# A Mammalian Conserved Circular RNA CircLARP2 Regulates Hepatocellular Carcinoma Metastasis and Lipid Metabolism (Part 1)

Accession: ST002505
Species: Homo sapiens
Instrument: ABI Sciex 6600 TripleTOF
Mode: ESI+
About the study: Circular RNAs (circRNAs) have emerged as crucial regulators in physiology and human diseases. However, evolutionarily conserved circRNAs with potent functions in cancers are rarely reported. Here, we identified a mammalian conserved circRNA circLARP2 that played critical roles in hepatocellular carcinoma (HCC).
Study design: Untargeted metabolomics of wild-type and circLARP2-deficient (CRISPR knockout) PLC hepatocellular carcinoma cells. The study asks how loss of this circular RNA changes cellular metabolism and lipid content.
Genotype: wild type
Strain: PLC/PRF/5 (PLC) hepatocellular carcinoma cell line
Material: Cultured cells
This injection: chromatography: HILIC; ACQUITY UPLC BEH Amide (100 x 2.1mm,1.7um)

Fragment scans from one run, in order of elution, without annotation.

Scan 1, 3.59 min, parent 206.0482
100.0256 (100)
85.0416 (67)
147.0989 (67)
43.0174 (33)
58.9898 (33)
58.9963 (33)
75.0418 (33)
86.0046 (33)
86.9848 (33)
114.0354 (33)
117.0548 (33)
119.0734 (33)
124.0214 (33)
146.0798 (33)
160.0772 (33)
161.0476 (33)
162.0746 (33)

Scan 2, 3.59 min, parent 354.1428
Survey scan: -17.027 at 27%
130.0698 (100)
150.0536 (100)
152.0760 (100)
207.0883 (100)
281.1206 (100)
293.1351 (100)
134.0666 (50)
150.0467 (50)
152.0639 (50)
163.0780 (50)
169.0755 (50)
174.0839 (50)
196.0880 (50)
207.0721 (50)
225.0782 (50)
225.0887 (50)
249.0852 (50)
267.0998 (50)
275.1097 (50)

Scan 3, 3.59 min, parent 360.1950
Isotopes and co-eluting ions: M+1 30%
240.1428 (100)
182.1457 (50)
257.1558 (50)
257.1715 (50)
88.0206 (25)
130.0506 (25)
145.0964 (25)
165.1283 (25)
182.1647 (25)
201.0562 (25)
205.0952 (25)
212.1623 (25)
223.1050 (25)
247.1153 (25)
252.1373 (25)
257.1918 (25)
315.1707 (25)
326.1414 (25)

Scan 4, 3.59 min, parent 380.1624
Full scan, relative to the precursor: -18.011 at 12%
158.0762 (100)
130.0650 (67)
258.0873 (67)
157.0778 (33)
249.0897 (33)

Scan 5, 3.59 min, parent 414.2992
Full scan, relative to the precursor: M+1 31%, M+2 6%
149.1340 (100)
76.0371 (67)
81.0706 (67)
121.1060 (67)
161.1350 (67)
198.1101 (67)
201.1598 (67)
321.2368 (67)
339.2512 (67)
339.2796 (67)
95.0835 (33)
107.0887 (33)
109.1108 (33)
133.0953 (33)
158.0709 (33)
159.1044 (33)
175.1441 (33)
175.1572 (33)
177.1359 (33)
189.1608 (33)
199.1479 (33)
211.1422 (33)
211.1544 (33)
213.1644 (33)
215.1797 (33)
229.1548 (33)
229.1846 (33)
239.1769 (33)
243.1727 (33)
252.1462 (33)
257.1851 (33)
266.1797 (33)
278.1715 (33)
297.2709 (33)
304.1744 (33)
321.2695 (33)

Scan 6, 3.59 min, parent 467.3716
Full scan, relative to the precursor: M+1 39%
414.3014 (100)
467.3731 (100)
81.0668 (50)
111.1162 (50)
239.2269 (50)
393.1300 (50)

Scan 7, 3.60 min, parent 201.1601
83.0487 (100)
100.0706 (84)
72.0461 (18)
142.0823 (18)
55.0505 (6)
85.0274 (6)
130.0650 (6)

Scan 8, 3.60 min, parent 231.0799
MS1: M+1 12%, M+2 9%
58.9920 (100)
70.0632 (100)
85.0105 (100)
102.0397 (100)

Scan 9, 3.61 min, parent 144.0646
70.0644 (100)

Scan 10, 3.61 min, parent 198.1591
74.9286 (100)
72.0461 (40)
85.0779 (40)
72.0818 (20)
109.0447 (20)
123.0452 (20)

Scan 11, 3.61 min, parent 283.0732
136.0638 (100)
151.0933 (100)
89.0559 (50)
137.0047 (50)
144.0455 (50)
180.0467 (50)

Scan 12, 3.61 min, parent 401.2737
185.1679 (100)
86.0984 (72)
298.1462 (43)
60.0523 (29)
86.0906 (29)
309.1180 (29)
72.0771 (14)
132.0986 (14)
143.1093 (14)
185.1832 (14)
207.0842 (14)
256.0910 (14)
265.1535 (14)
266.1590 (14)
270.1837 (14)
298.1244 (14)
298.1607 (14)

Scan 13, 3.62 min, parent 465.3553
71.0820 (100)
120.0737 (100)
127.0759 (100)

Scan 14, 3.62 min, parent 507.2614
201.1020 (100)

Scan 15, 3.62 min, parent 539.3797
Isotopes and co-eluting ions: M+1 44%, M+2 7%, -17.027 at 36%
104.1112 (100)
493.1214 (100)
137.0475 (50)
283.0559 (50)
421.0675 (50)

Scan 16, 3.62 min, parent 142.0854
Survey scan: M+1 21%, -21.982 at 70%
83.0476 (100)

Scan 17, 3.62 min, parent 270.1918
138.0480 (100)
137.0444 (86)
211.1547 (28)
110.0317 (9)
140.0214 (9)
183.1392 (9)
211.1282 (9)

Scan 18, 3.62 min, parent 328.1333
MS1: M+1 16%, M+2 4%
60.0556 (100)
196.0883 (28)
43.0285 (19)
97.0242 (19)

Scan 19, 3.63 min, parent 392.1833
104.0540 (100)
56.0477 (67)
86.0960 (67)
177.0427 (67)
61.0068 (33)
70.0622 (33)
70.0692 (33)
86.1025 (33)
179.0396 (33)
215.0749 (33)
215.1100 (33)
229.1466 (33)
229.1593 (33)
230.0387 (33)
375.1308 (33)

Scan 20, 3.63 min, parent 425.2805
96.9190 (100)
107.0496 (100)
170.0071 (100)
425.2770 (100)

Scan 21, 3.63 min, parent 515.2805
70.0657 (100)
258.1373 (50)

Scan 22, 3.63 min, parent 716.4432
340.0389 (100)
341.0347 (100)
393.0359 (100)
395.0499 (100)
716.4350 (100)
184.0722 (67)
338.0388 (67)
338.0621 (67)
340.0597 (67)
342.0189 (67)
394.0450 (67)
396.0448 (67)
448.0619 (67)
112.8905 (33)
286.0407 (33)
287.0255 (33)
339.0394 (33)
341.0503 (33)
342.0319 (33)
342.0579 (33)
343.0228 (33)
391.0354 (33)
392.0559 (33)
393.0526 (33)
397.0354 (33)
423.0428 (33)
424.6860 (33)
446.0742 (33)
448.0351 (33)
503.2717 (33)

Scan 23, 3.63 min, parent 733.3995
184.0684 (100)
579.5524 (50)

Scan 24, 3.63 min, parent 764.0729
184.0818 (100)
577.5278 (100)
578.5515 (100)

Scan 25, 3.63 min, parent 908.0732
792.3924 (100)
570.3975 (50)
605.0499 (50)
641.0479 (50)
674.4573 (50)
872.0847 (50)

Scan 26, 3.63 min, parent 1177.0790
856.4156 (100)
857.0491 (100)

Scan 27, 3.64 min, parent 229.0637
126.0327 (100)
126.0454 (100)

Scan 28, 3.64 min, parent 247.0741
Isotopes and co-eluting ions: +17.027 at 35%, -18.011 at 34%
98.0595 (100)
126.0391 (80)
86.0568 (20)
128.0522 (18)
116.0114 (14)
127.0159 (14)
136.0591 (14)
144.0507 (14)
183.0594 (14)
229.0679 (14)
58.9942 (11)
99.0248 (11)
124.0857 (11)
154.0320 (11)
65.0379 (7)
86.9941 (7)
95.0727 (7)
137.0789 (7)
146.0613 (7)
154.0390 (7)
165.0636 (7)

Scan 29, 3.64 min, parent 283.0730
71.0383 (100)
122.0622 (100)
91.0549 (50)
134.0554 (50)

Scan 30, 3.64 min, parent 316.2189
86.0960 (100)
134.0602 (40)
241.0892 (40)
85.0275 (20)
86.1025 (20)
155.0977 (20)
198.0590 (20)
199.1779 (20)
203.1380 (20)
224.0677 (20)
228.0864 (20)
253.0735 (20)

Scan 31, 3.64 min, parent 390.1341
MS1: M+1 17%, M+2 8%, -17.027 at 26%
107.0482 (100)
137.0608 (53)
209.0649 (50)
167.0500 (31)
119.0413 (15)
167.0609 (15)
209.0405 (15)
91.0455 (8)
119.0567 (8)
147.0412 (8)
163.0459 (8)
177.0296 (8)
179.0396 (8)
181.0666 (8)
191.0424 (8)
191.0598 (8)
283.0374 (8)
299.0985 (8)

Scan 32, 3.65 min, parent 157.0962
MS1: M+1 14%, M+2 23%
69.0449 (100)
74.9275 (67)
113.0683 (67)
55.0538 (33)
60.0535 (33)
69.0379 (33)
83.0579 (33)
95.0632 (33)
111.0512 (33)
111.0719 (33)
130.0620 (33)

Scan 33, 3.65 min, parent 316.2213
86.0973 (100)
134.0619 (40)
241.0805 (40)
270.1034 (40)
100.0384 (20)
131.0463 (20)
182.0664 (20)
183.0727 (20)
199.0570 (20)
210.0638 (20)
211.0793 (20)
213.0868 (20)
219.0583 (20)
228.0907 (20)
235.0811 (20)
253.0802 (20)
270.1288 (20)
280.0736 (20)

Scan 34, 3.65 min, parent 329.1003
116.0538 (100)
88.0260 (75)
88.0168 (50)
59.9871 (25)
80.9443 (25)
96.9163 (25)
98.9829 (25)
132.0358 (25)
236.0516 (25)
266.0701 (25)

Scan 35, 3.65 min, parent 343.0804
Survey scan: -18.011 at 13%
227.0710 (100)
255.0715 (100)
301.0679 (100)
297.0873 (67)
325.0770 (67)
70.0645 (33)
209.0507 (33)
229.1700 (33)
240.2216 (33)
251.0656 (33)
253.0624 (33)
279.0422 (33)
283.0540 (33)
297.0583 (33)
343.0827 (33)

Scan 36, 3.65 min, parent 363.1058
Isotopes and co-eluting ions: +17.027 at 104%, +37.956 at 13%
235.0639 (100)
235.0854 (100)
253.0959 (67)
257.0954 (67)
281.0669 (67)
70.0645 (33)
116.0508 (33)
130.0444 (33)
130.0588 (33)
211.0752 (33)
215.1306 (33)
227.0562 (33)
271.0789 (33)
271.1113 (33)
285.0862 (33)
303.0633 (33)

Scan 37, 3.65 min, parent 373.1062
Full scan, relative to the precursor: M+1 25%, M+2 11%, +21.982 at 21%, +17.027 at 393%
107.0482 (100)
137.0428 (100)

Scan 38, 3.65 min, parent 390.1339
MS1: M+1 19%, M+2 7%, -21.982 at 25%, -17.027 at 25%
209.0629 (100)
137.0543 (66)
107.0511 (64)
119.0475 (42)
167.0537 (34)
91.0563 (17)
177.0371 (17)
191.0444 (17)
108.0494 (8)
138.0695 (8)
147.0378 (8)
163.0639 (8)
177.0502 (8)
181.0591 (8)
211.1773 (8)
235.1026 (8)
258.0742 (8)
327.1071 (8)

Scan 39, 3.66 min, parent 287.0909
195.0782 (100)
241.0892 (82)
241.0783 (49)
71.0371 (33)
167.0773 (33)
197.0675 (33)
223.0718 (33)
86.0908 (16)
140.0098 (16)
175.0087 (16)
177.0671 (16)
181.0042 (16)
227.0583 (16)

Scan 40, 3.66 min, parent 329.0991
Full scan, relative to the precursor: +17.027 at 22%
116.0568 (100)
88.0194 (74)
59.9871 (37)
98.9801 (37)
59.9979 (19)
70.0657 (19)
80.0479 (19)
86.0882 (19)
